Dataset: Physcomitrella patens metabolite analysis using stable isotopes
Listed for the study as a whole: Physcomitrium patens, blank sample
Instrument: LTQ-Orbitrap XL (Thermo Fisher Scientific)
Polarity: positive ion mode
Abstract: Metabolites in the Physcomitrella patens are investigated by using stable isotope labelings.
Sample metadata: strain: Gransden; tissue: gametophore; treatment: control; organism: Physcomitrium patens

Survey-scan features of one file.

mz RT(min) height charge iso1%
100.988 5.70 3.2e4 - -
410.069 5.70 3.1e4 - -
188.646 5.70 2.8e4 - -
445.827 5.70 2.8e4 - -
211.583 5.70 2.8e4 - -
367.954 5.70 2.7e4 - -
134.037 5.70 2.6e4 - -
134.039 5.70 2.6e4 - -
135.042 5.70 2.6e4 - -
281.621 5.70 2.4e4 - -
134.052 5.70 2.3e4 - -
187.126 5.70 2.0e4 - -
295.878 5.70 1.9e4 - -
574.045 5.72 1.8e5 - -
769.999 5.72 1.5e5 - -
561.013 5.72 1.3e5 - -
267.082 5.72 1.3e5 - -
476.068 5.72 1.2e5 - -
279.130 5.72 1.1e5 - -
1014.045 5.72 1.1e5 - -
463.036 5.72 9.7e4 - -
245.053 5.72 8.9e4 - -
881.008 5.72 8.3e4 - -
365.059 5.72 8.2e4 - -
867.976 5.72 8.2e4 - -
756.967 5.72 7.5e4 - -
441.007 5.72 7.1e4 - -
573.061 5.72 6.9e4 - -
130.052 5.72 6.7e4 - -
576.940 5.72 5.0e4 - -
364.064 5.72 4.7e4 - -
282.050 5.72 4.5e4 - -
197.722 5.72 3.9e4 - -
1112.022 5.72 3.9e4 - -
188.623 5.72 3.8e4 - -
188.635 5.72 3.6e4 - -
188.632 5.72 3.6e4 - -
578.359 5.72 3.5e4 - -
188.620 5.72 3.4e4 - -
188.639 5.72 3.3e4 - -
